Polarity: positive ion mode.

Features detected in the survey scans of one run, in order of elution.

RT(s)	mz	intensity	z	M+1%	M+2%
10	145.933	4.5e1	-	-	-
14	145.928	4.1e1	-	-	-
15	117.935	3.7e1	-	-	-
23	145.934	3.6e1	-	-	-
24	186.959	3.4e1	-	-	-
26	130.006	3.0e1	-	-	-
29	186.955	3.8e1	-	-	-
31	130.009	3.2e1	-	-	-
33	117.935	3.9e1	-	-	-
34	118.942	4.0e1	-	-	-
36	143.962	3.2e1	-	-	-
39	143.957	3.1e1	-	-	-
40	112.112	8.9e1	-	-	-
42	129.139	1.1e2	-	-	-
43	466.856	8.0e1	-	-	-
43	130.018	4.2e1	-	-	-
43	412.908	1.2e2	-	-	-
43	526.885	1.1e2	-	-	-
43	674.810	1.1e2	-	-	-
43	284.920	1.1e2	-	-	-
43	415.867	1.1e2	-	-	-
43	270.944	8.5e1	-	-	-
43	770.804	8.4e1	1	73	-
43	110.313	8.4e1	-	-	-
43	514.869	8.1e1	-	-	-
43	659.827	7.9e1	-	-	-
43	800.765	6.0e1	-	-	-
43	513.866	5.8e1	-	-	-
43	768.801	5.7e1	-	-	-
43	627.840	5.6e1	-	-	-
43	769.800	5.6e1	-	-	-
43	629.831	5.5e1	-	-	-
43	467.867	5.3e1	-	-	-
43	115.991	5.0e1	-	-	-
43	496.884	4.9e1	-	-	-
43	728.787	4.8e1	-	-	-
43	917.737	4.6e1	1	55	-
43	757.798	4.5e1	-	-	-
43	756.798	4.3e1	-	-	-
43	265.928	4.1e1	-	-	-
43	886.774	3.9e1	-	-	-
43	914.735	3.8e1	-	-	-
43	354.919	3.8e1	-	-	-
43	149.956	3.7e1	-	-	-
43	590.810	3.3e1	-	-	-
43	607.829	3.3e1	-	-	-
43	315.913	3.3e1	-	-	-
43	576.816	3.2e1	-	-	-
43	699.785	3.1e1	-	-	-
44	524.883	1.1e2	-	-	-
44	644.839	1.0e2	-	-	-
44	401.894	1.0e2	-	-	-
44	900.758	9.1e1	1	90	-
44	628.838	8.1e1	-	-	-
44	468.860	7.6e1	-	-	-
44	416.871	7.4e1	-	-	-
44	530.846	7.2e1	-	-	-
44	898.763	7.0e1	-	-	-
44	402.895	6.9e1	-	-	-
44	899.758	6.7e1	-	-	-
44	529.854	6.3e1	-	-	-
44	784.791	6.2e1	-	-	-
44	263.935	6.0e1	-	-	-
44	129.021	5.6e1	-	-	-
44	660.821	5.5e1	-	-	-
44	611.860	4.9e1	-	-	-
44	152.035	4.8e1	-	-	-
44	300.894	4.3e1	-	-	-
44	606.829	4.2e1	-	-	-
44	255.937	4.0e1	-	-	-
44	116.988	4.0e1	-	-	-
44	616.819	3.9e1	-	-	-
44	681.798	3.9e1	-	-	-
44	915.737	3.8e1	-	-	-
44	904.744	3.4e1	-	-	-
44	697.795	3.3e1	-	-	-
44	230.891	3.1e1	-	-	-
44	344.866	9.0e1	-	-	-
44	100.025	8.4e1	-	-	-
44	123.041	8.0e1	-	-	-
44	269.945	7.4e1	-	-	-
44	130.969	6.4e1	-	-	-
44	285.922	3.6e1	-	-	-
45	105.004	6.8e1	-	-	-
45	133.000	6.0e1	-	-	-
48	376.798	1.3e2	-	-	-
48	601.748	9.3e1	-	-	-
50	174.894	8.6e1	-	-	-
50	184.074	7.1e1	-	-	-
50	133.060	6.0e1	-	-	-
51	105.112	1.2e2	1	10	-
51	131.054	8.6e1	-	-	-
51	104.356	8.9e1	-	-	-
52	102.055	1.0e2	-	-	-
52	176.104	1.3e2	-	-	-
53	379.056	4.8e1	-	-	-
53	301.035	7.1e1	-	-	-
55	174.039	6.6e1	-	-	-
55	263.085	1.2e2	-	-	-
55	1211.046	7.1e1	-	-	-
55	247.054	6.5e1	-	-	-
55	1213.063	5.8e1	-	-	-
55	842.052	4.1e1	-	-	-
56	303.026	1.2e2	-	-	-
56	713.065	1.2e2	-	-	-
56	660.123	1.2e2	-	-	-
56	1042.120	1.1e2	-	-	-
56	145.050	9.7e1	-	-	-
56	741.046	9.7e1	-	-	-
56	228.047	9.6e1	-	-	-
56	773.068	6.4e1	-	-	-
56	448.152	6.4e1	-	-	-
56	279.043	5.2e1	-	-	-
56	261.036	5.0e1	-	-	-
56	343.122	4.9e1	-	-	-
56	238.034	4.8e1	-	-	-
56	115.037	4.6e1	-	-	-
56	784.188	4.0e1	-	-	-
56	801.051	3.6e1	-	-	-
56	1044.129	3.5e1	-	-	-
56	775.071	1.1e2	-	-	-
56	337.067	8.7e1	-	-	-
56	476.144	7.6e1	-	-	-
56	416.000	6.8e1	-	-	-
56	733.009	5.8e1	-	-	-
56	552.146	5.5e1	-	-	-
56	163.060	5.3e1	-	-	-
56	744.090	5.2e1	-	-	-
56	134.043	4.4e1	-	-	-
56	129.017	4.2e1	-	-	-
57	499.933	9.8e1	-	-	-
57	798.040	8.3e1	-	-	-
57	365.089	8.1e1	-	-	-
57	868.927	7.4e1	-	-	-
57	562.059	6.6e1	-	-	-
57	848.942	4.5e1	-	-	-
57	189.038	4.1e1	-	-	-
57	321.044	3.2e1	-	-	-
57	264.016	4.2e1	-	-	-
57	249.033	3.7e1	-	-	-
58	516.982	5.1e1	-	-	-
58	265.010	4.0e1	-	-	-
58	548.046	3.3e1	-	-	-
59	118.085	1.3e2	-	-	-
61	230.989	7.4e1	-	-	-
61	494.993	4.3e1	-	-	-
61	157.010	3.2e1	-	-	-
62	495.003	3.8e1	-	-	-
63	433.955	3.3e1	-	-	-
64	431.960	8.1e1	-	-	-
64	263.086	3.5e1	-	-	-
65	351.003	4.0e1	-	-	-
65	128.950	3.3e1	-	-	-
67	131.034	3.2e1	-	-	-
67	277.028	6.7e1	-	-	-
70	346.036	5.5e1	-	-	-
70	233.057	5.1e1	-	-	-
70	162.021	3.6e1	-	-	-
71	128.952	3.5e1	-	-	-
72	141.016	3.7e1	-	-	-
73	177.036	4.1e1	-	-	-
73	229.952	3.9e1	-	-	-
75	277.023	5.1e1	-	-	-
77	382.031	1.1e2	-	-	-
77	731.091	5.0e1	-	-	-
77	118.030	4.6e1	-	-	-
77	118.943	3.3e1	-	-	-
79	348.060	9.7e1	-	-	-
79	157.015	3.1e1	-	-	-
79	130.088	3.0e1	-	-	-
79	128.949	3.8e1	1	14	-
79	189.038	3.2e1	-	-	-
80	377.042	3.5e1	-	-	-
80	263.012	5.0e1	-	-	-
80	338.091	3.5e1	-	-	-
83	277.026	1.2e2	-	-	-
85	133.031	1.1e2	-	-	-
86	346.038	6.3e1	-	-	-
86	104.054	3.9e1	-	-	-
86	669.064	5.1e1	1	42	-
87	162.021	1.1e2	1	10	8
87	251.067	1.1e2	-	-	-
87	340.073	1.0e2	-	-	-
87	616.163	4.0e1	-	-	-
87	291.061	3.4e1	-	-	-
87	180.053	3.2e1	-	-	-
87	308.513	1.0e2	-	-	-
87	668.065	6.1e1	-	-	-
87	308.589	5.5e1	-	-	-
87	311.094	5.2e1	-	-	-
87	360.994	4.9e1	-	-	-
87	290.081	3.4e1	-	-	-
88	251.065	1.1e2	-	-	-
88	360.999	4.6e1	-	-	-
89	664.091	1.3e2	1	35	-
89	524.039	3.6e1	-	-	-
92	128.951	4.4e1	-	-	-
93	129.018	3.1e1	-	-	-
95	158.002	4.1e1	-	-	-
98	256.962	7.3e1	-	-	-
99	211.961	1.3e2	-	-	-
99	215.939	3.3e1	-	-	-
99	326.962	1.3e2	-	-	-
99	228.966	1.1e2	-	-	-
99	285.932	4.4e1	-	-	-
100	228.005	4.7e1	-	-	-
100	130.049	7.6e1	1	9	-
100	213.961	3.1e1	-	-	-
101	229.971	3.1e1	-	-	-
107	130.050	7.9e1	-	-	-
108	186.956	4.0e1	-	-	-
108	277.066	3.9e1	-	-	-
109	130.967	5.7e1	1	17	-
110	158.003	6.0e1	-	-	-
111	482.094	5.1e1	-	-	-
112	484.102	7.2e1	-	-	-
112	355.069	3.3e1	-	-	-
112	102.014	3.1e1	-	-	-
112	188.995	3.1e1	-	-	-
113	165.053	9.7e1	-	-	-
113	613.146	8.9e1	1	32	-
113	308.080	8.1e1	-	-	-
113	312.123	8.0e1	-	-	-
113	101.023	5.7e1	-	-	-
113	136.074	4.1e1	-	-	-
113	307.578	5.0e1	-	-	-
114	166.072	5.6e1	-	-	-
114	113.023	3.4e1	-	-	-
116	241.151	5.4e1	-	-	-
117	613.163	3.2e1	-	-	-
118	286.091	4.4e1	-	-	-
120	138.092	8.4e1	-	-	-
120	122.069	5.2e1	-	-	-
120	473.202	5.3e1	-	-	-
120	187.051	5.2e1	-	-	-
121	128.951	5.7e1	-	-	-
121	143.035	3.5e1	-	-	-
121	307.083	3.4e1	-	-	-
122	116.070	1.2e2	-	-	-
122	148.052	8.3e1	-	-	-
122	149.044	5.9e1	-	-	-
122	180.066	5.2e1	-	-	-
123	613.169	3.7e1	-	-	-
124	392.098	4.2e1	-	-	-
125	102.127	3.2e1	-	-	-
130	229.152	3.3e1	-	-	-
130	342.133	9.8e1	-	-	-
131	286.084	6.4e1	-	-	-
131	130.008	4.2e1	-	-	-
135	128.950	6.1e1	-	-	-
138	541.111	5.3e1	-	-	-
139	145.932	3.1e1	-	-	-
140	102.012	4.7e1	-	-	-
141	111.020	3.5e1	-	-	-
143	209.044	1.1e2	-	-	-
144	180.067	5.4e1	-	-	-
144	197.045	3.6e1	-	-	-
145	164.070	1.2e2	-	-	-
146	322.103	5.1e1	-	-	-
146	358.997	4.9e1	-	-	-
147	138.053	6.2e1	-	-	-
147	125.022	6.1e1	-	-	-
147	329.052	5.1e1	-	-	-
148	186.956	6.3e1	-	-	-
148	247.128	3.1e1	-	-	-
149	102.014	4.2e1	-	-	-
150	130.009	4.1e1	-	-	-
151	311.069	8.7e1	-	-	-
151	385.095	3.3e1	-	-	-
151	313.047	3.3e1	-	-	-
151	127.039	9.7e1	-	-	-
151	341.994	3.9e1	-	-	-
152	310.071	6.8e1	-	-	-
152	109.026	3.3e1	-	-	-
152	380.996	3.5e1	-	-	-
153	485.194	7.3e1	-	-	-
154	167.090	9.0e1	-	-	-
154	121.085	6.6e1	-	-	-
157	365.179	4.9e1	-	-	-
158	158.080	1.1e2	-	-	-
159	710.181	3.2e1	-	-	-
159	162.055	6.4e1	-	-	-
160	130.007	4.7e1	-	-	-
163	770.144	4.1e1	-	-	-
164	125.023	1.1e2	-	-	-
164	282.972	4.1e1	-	-	-
164	182.965	3.2e1	-	-	-
169	453.044	6.3e1	-	-	-
169	174.967	3.7e1	-	-	-
170	128.952	6.8e1	-	-	-
177	102.012	4.1e1	-	-	-
178	434.003	1.2e2	-	-	-
178	284.989	6.5e1	-	-	-
178	405.047	6.2e1	-	-	-
178	233.018	3.7e1	-	-	-
182	130.064	6.7e1	-	-	-
182	102.015	3.8e1	-	-	-
184	182.971	3.4e1	-	-	-
186	102.011	4.3e1	-	-	-
187	130.966	9.8e1	-	-	-
188	334.028	9.3e1	-	-	-
188	342.170	3.7e1	-	-	-
188	702.179	3.2e1	-	-	-
189	379.058	4.3e1	-	-	-
189	117.091	3.3e1	-	-	-
191	155.034	5.4e1	-	-	-
192	186.956	6.2e1	-	-	-
192	211.061	3.0e1	-	-	-
192	191.032	1.2e2	-	-	-
197	307.162	7.2e1	-	-	-
199	283.168	3.5e1	-	-	-
200	1040.098	1.2e2	-	-	-
200	532.053	6.8e1	-	-	-
200	518.061	6.2e1	-	-	-
200	234.098	5.9e1	-	-	-
200	573.145	4.9e1	-	-	-
200	754.068	3.8e1	-	-	-
200	450.057	3.2e1	-	-	-
200	498.156	1.3e2	-	-	-
200	1041.105	1.3e2	-	-	-
200	185.120	1.1e2	-	-	-
200	1011.139	1.0e2	-	-	-
200	623.154	8.8e1	-	-	-
200	753.053	8.4e1	-	-	-
200	138.127	6.6e1	-	-	-
200	209.055	6.3e1	1	15	-
200	866.186	6.0e1	-	-	-
200	449.056	5.6e1	-	-	-
200	468.064	5.0e1	-	-	-
200	239.046	4.9e1	-	-	-
200	1012.128	4.7e1	-	-	-
200	871.058	3.8e1	-	-	-
200	255.105	3.8e1	-	-	-
200	695.210	3.6e1	-	-	-
200	503.981	3.5e1	-	-	-
200	1488.148	3.3e1	-	-	-
201	452.105	5.9e1	-	-	-
201	401.093	4.6e1	-	-	-
201	189.048	3.6e1	-	-	-
201	502.972	1.3e2	-	-	-
201	393.058	5.7e1	-	-	-
202	193.047	8.6e1	-	-	-
205	440.029	8.0e1	1	46	-
205	404.146	5.5e1	-	-	-
208	903.240	7.4e1	-	-	-
209	110.017	3.1e1	-	-	-
211	111.985	3.1e1	-	-	-
212	757.189	1.0e2	1	39	-
212	186.956	6.9e1	-	-	-
213	102.013	4.7e1	-	-	-
213	366.112	3.1e1	-	-	-
215	611.143	3.1e1	-	-	-
216	277.162	7.7e1	-	-	-
220	219.100	4.8e1	-	-	-
221	369.111	9.9e1	1	16	-
222	141.959	8.0e1	-	-	-
223	775.202	3.9e1	-	-	-
224	440.135	9.7e1	-	-	-
224	422.123	7.4e1	1	21	-
224	794.110	3.3e1	1	79	-
224	102.016	4.2e1	-	-	-
229	773.201	6.4e1	-	-	-
229	602.071	5.1e1	-	-	-
229	482.036	3.8e1	-	-	-
229	409.101	1.2e2	-	-	-
229	800.174	1.1e2	1	51	-
229	175.038	1.0e2	-	-	-
229	414.075	8.9e1	-	-	-
229	1059.204	8.1e1	1	55	-
229	418.158	8.0e1	-	-	-
229	432.176	7.2e1	1	39	-
229	325.105	6.8e1	-	-	-
229	378.017	6.4e1	-	-	-
229	174.968	5.9e1	-	-	-
229	993.225	5.1e1	1	83	-
229	599.137	4.4e1	-	-	-
229	611.177	4.2e1	-	-	-
229	379.026	3.6e1	-	-	-
229	459.047	3.6e1	-	-	-
229	774.219	3.4e1	-	-	-
229	603.082	3.1e1	-	-	-
230	487.034	1.3e2	-	-	-
230	373.110	7.2e1	-	-	-
230	349.064	5.3e1	-	-	-
231	921.077	3.5e1	-	-	-
231	470.150	3.2e1	-	-	-
231	595.145	9.7e1	-	-	-
231	308.108	5.3e1	-	-	-
231	383.117	5.2e1	-	-	-
232	532.980	1.2e2	1	21	32
232	403.105	5.7e1	-	-	-
233	757.186	4.9e1	1	35	-
234	452.107	7.8e1	-	-	-
234	377.151	3.1e1	-	-	-
235	186.953	7.1e1	-	-	-
236	343.112	6.5e1	-	-	-
236	607.098	3.4e1	-	-	-
236	154.991	3.1e1	-	-	-
237	741.197	1.1e2	1	29	-
237	664.081	5.6e1	-	-	-
